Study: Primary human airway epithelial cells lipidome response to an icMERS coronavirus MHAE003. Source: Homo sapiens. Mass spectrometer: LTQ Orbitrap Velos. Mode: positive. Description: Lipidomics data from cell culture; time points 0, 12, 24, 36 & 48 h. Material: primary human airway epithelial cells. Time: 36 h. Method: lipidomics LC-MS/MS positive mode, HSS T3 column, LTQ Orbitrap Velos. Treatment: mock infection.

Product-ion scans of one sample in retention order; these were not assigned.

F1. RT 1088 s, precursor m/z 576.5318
m/z = 140.1466 325.3745 352.4143 430.3286 437.5356 463.5422 464.5640 465.4949 513.5199 518.6027 530.7269 531.6154 547.7701 558.6314 559.5242
RA = 205 503 969 259 2158 342 10000 461 118 204 101 146 125 541 341

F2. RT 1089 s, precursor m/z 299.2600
m/z = 95.0855 100.0985 139.1158 152.1913 177.1721 183.2254 187.2359 207.2321 215.2386 217.2028 225.1921 227.1103 243.2601 257.2575 263.3014 269.3271 271.3093 272.1791 281.3331 282.3154
RA = 468 269 250 271 952 558 349 632 2063 751 1499 265 2515 1586 2037 417 5205 632 10000 1079

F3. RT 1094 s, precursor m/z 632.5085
m/z = 365.4457 433.4178 434.5061 460.4947 477.5160 478.5085 479.5034 492.5508 493.5930 518.8103 519.5480 520.5347 521.5340 529.6403 545.5960 546.6030 547.5987 557.7641 558.6155 559.6240 560.5856 574.5464 575.7445 576.6102 614.7408 615.6215 617.7277
RA = 422 298 350 263 2043 2927 127 137 133 187 1509 10000 161 152 994 1686 203 148 151 607 480 190 142 125 443 216 336

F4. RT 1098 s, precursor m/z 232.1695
m/z = 101.1044 112.8778 118.0505 135.1276 157.2014 158.1490 177.9652 191.0423 215.2303
RA = 412 382 501 1319 1908 1021 691 604 10000

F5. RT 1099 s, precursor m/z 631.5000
m/z = 98.0965 140.1070 140.1433 141.1467 156.1384 211.1296 323.2551 365.2532 389.3010 416.3145 433.3154 447.3319 459.3676 460.3748 463.3134 475.3992 476.4112 477.3777 489.3762 502.3828 518.4318 519.3755 528.4388 545.4401 558.4482 559.4564 616.4767 631.4992
RA = 408 714 1975 252 329 270 419 2891 214 257 5015 318 1152 280 219 302 272 8584 265 370 296 3511 250 5312 421 989 745 10000

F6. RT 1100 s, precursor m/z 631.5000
m/z = 366.4317 433.4489 462.5616 463.4812 476.5610 477.5397 478.5732 489.5263 491.5879 492.5941 493.5692 502.5491 504.5510 518.6066 519.5425 520.5042 532.3279 544.7496 545.6082 546.4969 556.6509 558.6830 559.6810 573.5609 575.6053 601.7493 613.6054 616.6694
RA = 150 2347 161 284 382 2068 218 173 303 238 371 144 127 1299 10000 238 186 246 7729 241 165 599 280 206 432 264 562 620

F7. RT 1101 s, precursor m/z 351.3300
m/z = 95.1183 109.1155 123.1581 127.1640 137.1125 149.1208 163.1902 165.1768 177.2193 179.2331 191.2159 205.2465 209.2649 219.2521 229.2170 235.2994 249.3072 253.2463 263.3220 277.2841 293.3177 295.2792 305.3729 315.3456 319.3557 323.3338 333.4078 334.3624
RA = 259 804 407 144 269 432 185 193 205 126 1353 326 316 279 281 115 115 128 207 302 206 670 419 1333 180 129 10000 591

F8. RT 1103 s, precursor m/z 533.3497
m/z = 195.1137 269.3005 319.2713 364.4183 392.9255 403.4242 412.4094 415.4135 417.4949 433.5090 441.5262 443.5359 446.4112 456.6838 459.3898 471.9109 472.7736 474.8218 475.5481 477.4347 488.6793 496.7104 497.5889 514.5522 515.5684 516.4960 517.5953 524.9151
RA = 1901 464 557 381 453 498 373 461 446 390 1151 786 410 348 776 914 939 1118 1556 891 2361 436 1015 2157 10000 2209 488 766

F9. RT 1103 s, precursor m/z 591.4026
m/z = 195.1428 347.3373 448.4865 451.5448 452.6632 469.4535 477.5414 478.5196 479.5099 489.5362 504.5684 515.6119 528.5839 531.4235 532.6719 533.4966 534.4255 535.4359 545.7541 546.5626 555.5529 559.6248 561.3481 573.5361 574.5381
RA = 149 158 119 277 229 111 208 1052 1501 135 200 122 135 470 598 10000 228 322 172 172 214 187 133 1410 1951

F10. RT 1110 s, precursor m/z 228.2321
m/z = 126.1638 126.8411 128.1637 133.0365 143.1478 147.1561 155.0267 157.2021 159.1705 166.0560 166.9917 169.1900 170.2083 170.8447 175.1670 182.1773 185.0815 193.2474 194.1934 198.2188 208.0616 210.2031
RA = 280 187 233 253 204 449 394 809 486 1366 626 1179 575 468 4949 1378 520 5874 417 209 276 10000

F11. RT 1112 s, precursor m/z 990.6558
m/z = 387.4756 437.4873 481.4397 569.5781 603.6593 691.7852 719.7063 885.9368 929.9387 972.1716 973.3119 973.9309 974.6537
RA = 195 109 118 112 101 104 347 199 207 141 1127 10000 306

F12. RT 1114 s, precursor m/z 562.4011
m/z = 95.0855 96.9049 100.1116 109.1013 117.0537 123.1167 124.1187 133.0769 133.0851 137.0974 138.1268 140.1428 153.0546 216.1228 281.2456 296.2193 337.0548 378.3007 408.3431 450.3424 489.3361 505.4123 526.8618 547.4373
RA = 197 135 178 211 151 399 145 139 180 129 194 252 152 409 161 1025 150 224 526 10000 169 280 131 173

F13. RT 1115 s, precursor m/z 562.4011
m/z = 195.1628 433.4260 449.5257 450.4431 451.3181 460.5163 475.5042 476.4192 485.3156 495.7201 499.5078 502.4991 503.5670 504.4640 505.5886 515.5356 516.6896 517.5353 526.6431 527.6035 530.3806 532.5677 543.5419 544.5645 545.4744 546.3837 547.5844 554.0947
RA = 179 192 580 10000 203 287 348 549 167 386 551 184 260 395 399 194 244 537 282 260 304 205 982 3132 1295 259 239 326

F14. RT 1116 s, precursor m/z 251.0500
m/z = 71.0771 107.1290 109.1340 111.1009 113.1084 117.1261 123.1289 124.1262 137.0503 138.1632 149.1706 153.1481 164.2000 167.1633 179.2078 180.2115 183.2137 190.2121 192.1596 195.2159 196.0294 205.2278 209.2295 223.2773 233.2644 234.2924
RA = 186 142 320 356 221 406 950 526 501 246 559 470 353 506 886 303 122 104 419 762 120 401 383 291 10000 225

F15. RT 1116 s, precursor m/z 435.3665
m/z = 169.1634 170.0198 226.9206 279.1989 282.2414 313.3706 321.1607 325.2578 333.3950 361.3912 365.4525 371.9469 379.3752 390.4373 407.4810 416.6838 417.5119
RA = 665 131 112 126 129 388 289 228 319 424 231 202 10000 272 123 514 6274

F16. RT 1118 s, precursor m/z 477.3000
m/z = 363.2840 364.3004 365.3122 417.4690 419.4247 420.3747 421.3318 421.9499 431.4326 441.5424 458.4826 459.4593 460.5168
RA = 158 724 1074 141 728 4282 10000 542 142 156 291 1412 236

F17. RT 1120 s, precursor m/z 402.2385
m/z = 124.9865 149.0541 182.1640 231.2145 232.2425 271.2567 279.3389 299.2256 318.3034 330.3331 339.3244 342.7910 344.4220 346.3821 355.4047 357.4155 360.3959 367.4456 369.1124 370.4187 379.0386 383.4497 384.4185 385.3561 386.3017 393.1866
RA = 459 492 412 937 543 758 495 627 9790 770 3527 644 676 1199 1264 3639 737 828 789 512 398 5129 10000 4434 572 499

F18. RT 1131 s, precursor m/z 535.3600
m/z = 385.0387 407.6945 421.7484 422.5079 423.4952 431.5030 435.4988 437.5328 447.7710 449.6655 462.8489 463.5394 471.7565 474.7674 475.5193 476.5623 477.4701 479.5308 489.5869 490.5726 491.8042 493.4230 499.5500 503.5542 516.6922 517.5840 518.6627 526.8584
RA = 178 169 300 853 682 170 294 186 224 217 195 203 221 772 10000 940 980 780 321 710 243 203 398 591 618 3745 1110 598

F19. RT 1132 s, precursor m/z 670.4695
m/z = 195.0861 196.2176 196.9630 488.6889 558.5667 565.2867 587.8651 589.6001 591.7137 594.6334 596.6072 607.6708 609.8208 610.6764 611.5536 612.6873 614.5374 624.7451 625.6071 626.8109 635.0668 635.7537 636.5829 638.4420 640.6566 652.5814 653.5185 661.8450
RA = 2710 4802 493 311 1497 378 423 550 376 338 665 1035 444 986 675 1179 1183 510 2008 385 423 464 338 1024 521 3774 10000 492

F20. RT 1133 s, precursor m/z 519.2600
m/z = 281.2928 334.7467 335.4149 363.4449 365.3940 369.4280 378.4533 401.3181 405.2234 406.4022 407.4349 431.4761 459.3902 460.4273 461.4994 462.5643 463.4790 473.5779 474.4688 475.4755 476.4973 483.4199 487.5763 500.5726 501.5352 502.4534
RA = 272 229 289 235 1659 231 752 461 342 1201 3508 321 10000 4402 839 480 480 338 472 310 884 782 263 1129 3722 519

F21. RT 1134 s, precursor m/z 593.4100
m/z = 283.3128 295.3144 435.5184 461.5618 479.5464 480.5544 483.5008 491.5044 505.7067 507.9632 517.6197 519.5911 521.6111 531.5996 533.4484 534.4993 535.5389 536.7788 537.4761 547.6248 548.5566 557.6846 561.6079 574.7951 575.6556 576.5682 582.3643 584.6976
RA = 211 238 238 259 215 2764 271 319 227 212 1074 311 216 313 1059 1523 10000 235 1019 439 381 382 618 383 3521 737 216 1423

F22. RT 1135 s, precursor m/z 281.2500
m/z = 109.1483 111.1289 123.1659 127.1546 141.1705 149.1401 150.0797 161.1790 169.2125 181.2228 182.0932 211.2618 221.2772 225.2823 235.2978 264.2766
RA = 4209 4033 6367 3188 2493 2515 2314 3523 10000 6895 2969 2952 5801 6372 7949 8569

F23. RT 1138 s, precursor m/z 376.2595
m/z = 250.3009 274.1648 285.2930 291.3446 292.2845 293.3202 316.3771 333.4063 334.3457 348.4136 358.4377 359.3812
RA = 582 400 386 1319 2752 2650 488 427 381 989 10000 2491

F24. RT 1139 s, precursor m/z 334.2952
m/z = 111.1046 113.0698 121.0848 131.0937 132.0419 135.1550 135.9499 137.0781 139.1634 149.1645 152.1848 155.1385 163.1250 167.1948 179.2258 182.1579 194.2411 211.1942 222.2221 246.2966 263.1122 274.3408 278.2830 287.3340 289.3467 290.3643 302.2832 316.3826
RA = 515 3289 260 10000 179 390 147 421 249 328 219 163 413 197 195 157 319 615 324 246 163 177 486 165 474 201 170 3552

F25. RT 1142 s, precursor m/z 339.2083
m/z = 113.1013 127.1408 149.1313 155.1758 165.1410 196.1369 197.2093 213.1580 223.2443 225.2715 227.2831 241.2350 271.2904 283.3526 296.3509 297.3660 321.3865
RA = 223 367 371 301 193 105 140 188 116 151 207 238 120 1205 151 316 10000

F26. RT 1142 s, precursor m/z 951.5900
m/z = 91.0103 92.0784 133.0855 193.8868 251.0480 252.0493 255.2314 256.2342 271.2612 292.8277 307.1097 308.1124 309.1159 349.0339 357.1644 363.1716 364.1750 365.1776 419.2340 420.2374 421.2397 476.3073 477.2893 519.2540 545.6046 634.5120 780.3712 951.5760
RA = 202 194 617 222 681 253 5894 1550 238 291 2203 1864 524 227 260 9116 10000 3823 2078 2637 1168 295 439 616 200 223 217 1647

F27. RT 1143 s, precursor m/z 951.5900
m/z = 251.1601 252.2286 253.1599 255.2723 256.2676 307.2021 308.1897 309.2175 363.2738 364.2729 365.3560 419.3682 420.4007 421.3979 475.4199 476.4559 477.4451 478.3535 890.0535 891.7633 895.6366 919.9977 932.9742 934.0052 934.9177
RA = 583 463 101 452 115 1105 898 316 4917 4536 1379 4016 4844 1840 5552 10000 6143 325 101 102 225 147 112 1003 771

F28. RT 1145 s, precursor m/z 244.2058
m/z = 60.0723 119.1560 123.1070 125.0419 130.1619 144.1615 150.1583 156.1979 156.8313 160.0993 166.1205 167.9186 170.1832 173.1866 175.0717 181.9682 183.2288 184.9279 215.1931 221.8522
RA = 2279 4160 10000 3188 3174 3860 1582 3826 2637 2467 7988 2439 3987 6138 4175 4189 3962 5605 5938 4729

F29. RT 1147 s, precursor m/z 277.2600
m/z = 83.0147 123.1575 126.1136 133.0549 149.1576 150.0288 155.1839 155.8168 165.0692 181.2353 192.0102 194.0219 221.2220 222.2260 247.1814
RA = 559 4197 615 807 8896 1104 1871 1593 3708 1353 744 839 10000 737 712

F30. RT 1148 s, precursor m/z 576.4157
m/z = 309.3356 376.1492 390.4726 422.4961 463.5458 464.5230 465.3353 475.5527 489.6552 490.6984 492.5781 495.5981 503.4801 512.8159 515.7632 516.6743 518.6763 520.5149 530.6526 531.6127 541.5882 544.6708 546.6597 548.6360 557.7402 558.6111 559.5395 567.5248
RA = 445 464 491 711 5525 10000 485 1447 546 447 587 547 619 450 587 598 1091 634 626 1171 809 753 483 5228 1917 8107 5587 650

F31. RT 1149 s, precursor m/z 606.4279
m/z = 292.3580 409.4025 462.4695 463.4191 466.5680 478.5596 492.7074 494.5809 532.6888 543.5146 546.6182 547.7908 548.6584 549.7130 550.7261 551.4604 561.6621 570.7001 571.6526 574.6063 577.8425 578.7283 587.7597 588.6316 589.5683 595.1629 597.4933 598.3622
RA = 1508 2456 1263 1365 1643 1310 1597 7318 902 927 918 1041 1765 2171 1564 1357 2011 891 1155 1558 1279 1374 2354 10000 9383 1019 930 939

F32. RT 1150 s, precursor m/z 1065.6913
m/z = 325.2942 413.4920 519.4500 529.4878 535.5282 577.4514 591.6779 605.2228 725.9672 738.6158 751.8936 860.7446 867.6052 871.9510 898.0060 927.6390 954.0441 960.8320 966.8706 991.9226 994.1259 1005.7750 1006.8580 1025.3850 1029.8627 1038.9816 1047.8735 1048.9872
RA = 645 553 1382 666 798 533 554 546 919 540 523 570 874 1322 671 704 513 775 792 668 659 1467 634 521 674 630 2849 10000

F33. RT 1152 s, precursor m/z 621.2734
m/z = 147.1163 239.0462 253.0992 295.1082 369.1824 377.0552 433.1176 509.1487 565.2107 621.2729
RA = 132 162 135 125 214 831 1349 1855 10000 8462

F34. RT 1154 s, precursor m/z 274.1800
m/z = 86.0121 117.1482 119.1089 136.1810 137.1004 149.1434 152.1125 161.1135 162.1925 163.1992 173.1543 191.9384 205.0728 211.1467 233.2457 239.0422 254.8745
RA = 1448 2522 1713 2489 3545 10000 4824 6089 6050 2607 2693 6162 9229 3394 5049 8530 3838

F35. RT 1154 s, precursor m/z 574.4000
m/z = 100.1121 133.0860 140.1433 177.1121 205.1219 225.1479 233.1895 277.2160 293.1748 311.1855 317.2470 363.1712 419.2350 462.3789 501.4160 549.2648 550.2688 567.2757 568.2775
RA = 10000 181 101 102 210 272 124 973 102 289 109 188 137 590 134 247 188 141 112

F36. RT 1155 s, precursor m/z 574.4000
m/z = 293.3082 311.3012 369.4147 387.3723 389.4659 419.3682 420.5171 423.3762 435.6575 445.4760 462.5279 475.3936 476.4601 481.4135 511.6074 513.4316 514.3932 516.5405 517.3896 518.4080 529.4470 530.5289 539.5580 555.6014 556.5918 557.5578 558.4257 559.7208
RA = 191 439 222 167 442 391 244 630 413 581 4272 10000 253 791 300 934 885 250 1260 822 387 225 350 562 1428 9829 306 183

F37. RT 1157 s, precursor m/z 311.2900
m/z = 109.1480 111.0960 121.1436 123.1456 137.1045 155.1729 167.2176 179.1969 189.1424 191.2436 192.0675 211.1566 275.3465 293.3652
RA = 5547 1029 204 3350 2164 385 690 2764 293 3767 291 330 10000 8516

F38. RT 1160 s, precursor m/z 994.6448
m/z = 271.1068 272.2225 385.4401 477.1544 498.6779 499.9281 519.4878 520.4524 521.2998 571.6483 573.7940 611.5507 615.1533 643.6370 743.9811 770.6589 789.2002 803.2085 864.8689 882.9451 896.8792 938.5989 947.9985 958.6890 959.7725 963.3312 977.0702 978.0071
RA = 682 510 199 196 263 339 9751 10000 338 212 195 177 221 192 156 150 257 197 250 262 157 198 269 396 1364 281 511 212

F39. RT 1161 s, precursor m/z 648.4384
m/z = 174.1850 184.0923 408.4919 475.5190 490.5676 491.4828 492.5577 493.5303 494.5130 509.6105 534.5438 535.5396 536.5628 543.4546 561.5856 562.6160 572.4688 574.6636 588.4552 589.5325 590.6358 592.6910 603.6360 612.6948 616.6276 617.6492 630.5441 631.5607
RA = 1043 7333 548 569 2957 857 2341 1980 816 538 1817 10000 9732 562 877 812 688 607 3035 1059 2697 681 708 591 514 505 6955 6045

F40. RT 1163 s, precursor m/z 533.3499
m/z = 195.2247 295.1123 335.0591 354.8121 386.7516 398.9413 403.3760 420.3427 421.3554 423.4449 431.4793 459.2885 460.6963 461.5478 470.5605 474.4020 475.7206 476.6711 477.5473 486.7414 488.2138 497.2002 498.8217 500.3147 508.0352 514.7252 515.7435 525.1950
RA = 3916 2386 4807 1376 2333 1374 2455 2342 1805 2189 4738 1944 2971 2128 1901 3937 3347 5668 10000 1548 2333 3919 1769 2610 3899 6848 6311 3768

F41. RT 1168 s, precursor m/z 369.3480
m/z = 197.2467 247.3125 257.3119 263.7163 281.2732 313.3911 353.7816
RA = 3494 3679 859 814 2788 10000 847

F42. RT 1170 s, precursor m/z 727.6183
m/z = 256.3084 322.3850 475.6809 476.5563 502.6147 571.7396 573.7786 588.7040 589.7313 597.7145 614.7827 615.7399 616.5795 640.6398 653.7448 667.1121 667.8134 669.0042 669.8163 671.6990 691.6729 708.8542 709.7535 710.7369 718.5387
RA = 387 122 104 1838 132 105 246 10000 354 158 179 5571 163 122 115 111 145 100 130 149 105 187 1276 2981 119

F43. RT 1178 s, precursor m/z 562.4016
m/z = 309.3820 365.2802 417.4258 418.3745 419.4761 423.5200 449.5482 450.5442 460.3850 473.0334 474.5538 475.5560 486.5427 499.5370 502.5610 503.7301 505.5648 506.3635 517.5895 526.2252 527.2966 528.7778 530.5661 532.6006 543.7059 544.5523 545.6490 553.5171
RA = 532 1564 1300 2717 864 549 1013 2015 529 555 2489 3264 647 1716 1093 1171 642 1129 2009 763 1438 545 1035 806 3057 10000 5249 1224

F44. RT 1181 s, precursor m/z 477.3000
m/z = 351.4102 363.3908 364.3901 365.3833 403.4475 414.5019 417.5001 419.4969 420.4421 421.4145 422.2131 432.4371 433.4378 434.4097 441.4935 445.6505 458.5125 459.5402 460.5279
RA = 118 169 1021 1227 133 105 273 1061 4612 10000 363 140 659 365 226 152 606 2338 366

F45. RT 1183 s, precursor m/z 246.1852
m/z = 90.0502 128.0449 135.1387 136.1015 145.0876 158.1721 163.2003 169.8644 186.1482 189.2192 201.1565 202.1647 205.2464 218.2094 225.0951 228.2625 229.2650
RA = 502 2679 1924 1009 329 1452 2766 438 895 683 674 583 835 3043 1416 6737 10000

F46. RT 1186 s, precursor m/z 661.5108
m/z = 417.4696 474.5466 475.5490 476.5295 490.5576 492.5565 505.5733 506.5092 507.7402 508.5442 518.4553 521.6194 522.5416 543.5770 548.5788 549.5724 556.6487 575.6161 586.6350 587.6545 588.6335 598.6480 603.6219 614.7095 629.6676 633.6970 643.6191 644.5918
RA = 566 2830 646 1820 527 1050 760 1011 540 1910 726 747 4106 778 4397 10000 1237 1340 673 562 529 529 1881 1107 1403 622 3723 685

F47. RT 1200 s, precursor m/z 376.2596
m/z = 217.2440 293.3286 302.3151 334.3772 358.4168 359.3561
RA = 574 3730 1541 401 10000 2402

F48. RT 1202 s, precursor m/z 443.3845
m/z = 215.2457 217.2775 229.2864 263.3264 265.2500 289.3397 293.3126 300.2640 321.3252 331.3899 341.3741 359.4001 367.3421 369.4249 370.4195 380.4631 381.4640 383.2645 385.3604 387.3058 398.4500 399.4332 401.2737 407.4082 409.4549 411.3897 425.4547 426.5089
RA = 327 319 470 292 1012 433 291 402 1038 448 320 509 294 415 323 1595 408 963 550 2827 1581 750 445 1597 312 982 10000 1642

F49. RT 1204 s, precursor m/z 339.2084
m/z = 123.1457 153.1195 167.2112 181.1727 195.2513 217.1577 219.2640 237.2848 251.2897 255.2847 279.3116 280.2415 283.2896 296.6799 321.3586 322.3698
RA = 323 110 197 126 373 368 103 335 213 437 972 174 1277 126 10000 1168

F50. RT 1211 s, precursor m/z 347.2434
m/z = 123.1169 149.1302 161.1907 175.2152 179.1866 193.1882 217.2177 235.2233 247.3019 261.2926 289.3097 290.1414 291.2574 292.0439 301.2680 302.2015 305.3816 315.3882 319.3909 329.4058 330.3338
RA = 286 381 154 144 465 540 182 2415 223 148 345 445 10000 272 470 136 249 115 994 6274 873

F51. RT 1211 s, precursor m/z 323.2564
m/z = 149.1598 209.2121 211.1617 235.2685 253.1711 265.3268 267.3253 288.2744 306.3568
RA = 2295 1349 5801 2219 5371 10000 5811 1213 4426
